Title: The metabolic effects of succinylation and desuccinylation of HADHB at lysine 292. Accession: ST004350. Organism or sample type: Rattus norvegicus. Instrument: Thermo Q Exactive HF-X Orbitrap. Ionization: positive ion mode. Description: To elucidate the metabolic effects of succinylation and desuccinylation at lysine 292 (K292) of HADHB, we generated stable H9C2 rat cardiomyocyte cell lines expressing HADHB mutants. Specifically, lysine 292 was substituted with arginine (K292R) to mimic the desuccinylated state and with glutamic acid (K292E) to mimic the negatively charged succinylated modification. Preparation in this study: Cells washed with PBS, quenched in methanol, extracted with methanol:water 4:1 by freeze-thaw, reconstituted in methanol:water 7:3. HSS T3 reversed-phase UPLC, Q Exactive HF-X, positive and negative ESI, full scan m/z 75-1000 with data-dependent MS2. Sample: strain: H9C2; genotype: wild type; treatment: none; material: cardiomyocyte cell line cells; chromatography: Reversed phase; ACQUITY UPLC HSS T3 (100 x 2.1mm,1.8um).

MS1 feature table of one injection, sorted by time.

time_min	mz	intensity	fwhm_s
0.79	291.9287	6.4e6	3
0.79	194.0218	5.6e6	4
0.79	171.1497	5.2e6	3
0.79	220.0096	4.4e6	3
0.79	129.0522	4.2e6	13
0.79	277.9662	3.5e6	3
0.79	245.0157	3.4e6	3
0.81	256.0177	1.1e7	3
0.81	182.0812	9.3e6	3
0.81	330.0736	7.9e6	4
0.81	224.9030	7.9e6	14
0.81	313.9758	7.9e6	3
0.81	197.0407	7.0e6	4
0.81	153.0771	6.2e6	7
0.81	233.9694	6.0e6	3
0.81	294.8416	5.9e6	14
0.81	218.1383	4.7e6	4
0.81	215.0400	4.6e6	3
0.81	302.0111	2.4e6	4
0.81	335.9273	2.3e6	4
0.81	343.9551	2.2e6	10
0.81	240.8594	1.7e6	8
0.81	273.9798	1.4e6	3
0.82	384.9168	9.6e6	4
0.82	238.8813	9.5e6	13
0.82	139.1462	8.7e6	5
0.82	422.8238	4.7e6	10
0.82	183.1101	4.0e6	4
0.82	173.0784	3.9e6	14
0.82	234.0240	3.3e6	5
0.82	534.7483	3.2e6	13
0.82	401.2862	2.8e6	12
0.82	392.8773	2.6e6	5
0.82	93.1408	2.2e6	4
0.82	320.8840	2.1e6	10
0.82	504.8296	2.1e6	7
0.82	191.9779	1.9e6	7
0.82	240.8777	1.9e6	14
0.83	418.8287	1.1e7	10
0.83	202.9699	1.1e7	4
0.83	420.8308	1.0e7	11
0.83	150.9771	9.4e6	5
0.83	246.9330	8.6e6	7
0.83	250.9196	8.5e6	7
0.83	442.8757	8.0e6	5
0.83	332.9245	7.5e6	5
0.83	444.8752	7.2e6	5
0.83	304.8904	6.8e6	8
0.83	276.9615	6.5e6	5
0.83	351.0024	6.4e6	3
0.83	386.9163	5.8e6	5
0.83	536.7458	5.5e6	8
0.83	356.9672	5.4e6	4
0.83	502.8311	5.3e6	9
0.83	252.9171	5.3e6	7
0.83	476.7893	5.2e6	10
0.83	178.9248	5.2e6	10
0.83	560.7867	5.2e6	6
0.83	500.8356	4.6e6	6
0.83	334.9204	4.6e6	5
0.83	318.8866	4.1e6	6
0.83	472.8850	3.9e6	3
0.83	524.8781	3.6e6	3
0.83	414.9270	3.5e6	4
0.83	165.0138	3.5e6	4
0.83	436.8026	3.4e6	8
0.83	176.0301	3.4e6	4
0.83	284.9721	3.4e6	4
0.83	328.9365	3.1e6	7
0.83	376.8457	3.1e6	9
0.83	618.7476	3.0e6	6
0.83	562.7850	3.0e6	5
0.83	214.0246	2.9e6	3
0.83	642.7918	2.8e6	3
0.83	558.7925	2.7e6	8
0.83	334.9022	2.5e6	4
0.83	474.8818	2.4e6	3
0.83	326.8747	2.4e6	7
0.83	306.9063	2.4e6	10
0.83	494.7580	2.3e6	10
0.83	290.9377	2.0e6	4
0.83	180.9222	2.0e6	6
0.83	582.8338	2.0e6	3
0.83	362.8487	1.8e6	9
0.84	478.7879	8.3e6	10
0.84	310.8750	8.1e6	7
0.84	308.8782	7.9e6	5
0.84	123.9719	7.5e6	14
0.84	480.7828	5.0e6	10
0.84	390.8830	4.7e6	5
0.84	194.9581	4.0e6	5
0.84	596.7026	4.0e6	10
0.84	262.9244	3.8e6	10
0.84	450.8372	3.6e6	4
0.84	217.1055	3.6e6	21
0.84	364.8666	3.5e6	6
0.84	79.9904	3.3e6	13
0.84	424.7960	3.0e6	5
0.84	434.8034	2.9e6	8
0.84	448.8394	2.8e6	4
0.84	312.8734	2.5e6	5
0.84	526.8715	2.3e6	3
0.84	306.8890	2.3e6	9
0.84	247.0164	2.2e6	3
0.84	566.7552	1.8e6	5
0.84	678.6985	1.7e6	7
0.84	518.8058	1.6e6	4
0.84	441.2989	1.2e6	7
0.86	426.7942	4.4e6	5
0.86	368.8362	3.8e6	6
0.86	484.7493	3.2e6	5
0.86	366.8377	3.0e6	6
0.86	428.7889	2.8e6	5
0.86	620.7424	2.8e6	8
0.86	356.7973	2.5e6	13
0.86	378.8430	2.4e6	10
0.86	552.7187	2.3e6	7
0.86	208.9357	2.1e6	4
0.86	482.7479	2.1e6	5
0.86	370.8323	2.0e6	4
0.86	312.9209	1.7e6	4
0.86	676.7004	1.7e6	9
0.87	414.7558	2.4e6	8
0.87	592.7078	2.2e6	6
0.87	246.8683	2.1e6	7
0.87	544.7086	2.0e6	4
0.87	402.8028	1.6e6	4
0.87	518.9009	1.4e6	8
0.87	307.8950	1.3e6	5
0.88	512.7000	6.8e6	10
0.88	492.6472	4.7e6	4
0.88	594.7037	4.3e6	8
0.88	596.6933	3.7e6	8
0.88	634.5905	3.7e6	4
0.88	350.9855	3.5e6	9
0.88	628.6127	3.2e6	5
0.88	608.5630	3.1e6	4
0.88	530.6550	3.0e6	5
0.88	400.7790	2.4e6	6
0.88	564.5815	2.1e6	4
0.88	612.6697	2.0e6	4
0.88	712.6136	1.9e6	7
0.88	332.7972	1.8e6	3
0.88	770.5729	1.6e6	6
0.88	518.7233	1.6e6	4
0.88	710.6165	1.6e6	6
0.88	276.8360	1.6e6	5
0.88	171.0992	1.4e6	8
0.88	492.7614	1.3e6	4
0.88	460.7638	1.2e6	6
0.89	396.7597	4.4e6	5
0.89	506.6251	3.4e6	5
0.89	692.5538	3.4e6	4
0.89	654.6539	2.9e6	9
0.89	604.5682	2.7e6	4
0.89	298.8358	2.5e6	14
0.89	588.6163	2.5e6	4
0.89	432.7425	2.5e6	4
0.89	436.6878	2.5e6	5
0.89	664.5272	2.2e6	3
0.89	566.5814	2.2e6	3
0.89	652.6617	2.1e6	7
0.89	648.5732	2.1e6	4
0.89	746.5233	2.1e6	4
0.89	708.5265	2.0e6	3
0.89	706.5264	2.0e6	4
0.89	586.6284	1.9e6	4
0.89	568.6574	1.8e6	5
0.89	508.6256	1.7e6	4
0.89	460.9397	1.6e6	4
0.89	469.0997	1.2e6	6
0.89	704.5348	1.2e6	4
0.91	490.6518	8.5e6	5
0.91	296.8385	6.6e6	14
0.91	632.5958	5.6e6	4
0.91	688.5638	4.4e6	4
0.91	606.5695	4.0e6	4
0.91	504.6292	3.2e6	4
0.91	470.7136	3.1e6	13
0.91	486.6575	2.8e6	6
0.91	392.7061	2.5e6	4
0.91	460.7155	2.2e6	4
0.91	782.4422	1.9e6	4
0.91	106.0460	1.9e6	10
0.91	562.5851	1.9e6	4
0.91	403.8178	1.5e6	4
0.92	576.8596	2.9e6	7
0.92	541.1235	2.1e6	13
0.92	80.9442	1.8e6	5
0.92	269.2088	1.6e6	10
0.92	518.9453	1.5e6	10
0.92	185.0419	1.5e6	3
0.92	615.1354	1.4e6	5
0.93	188.1755	5.3e6	8
0.93	229.9411	1.6e6	13
0.94	466.9199	6.1e6	2
0.94	150.0141	5.2e6	16
0.94	191.1044	2.5e6	12
0.94	201.0887	2.3e6	16
0.94	237.1464	1.9e6	13
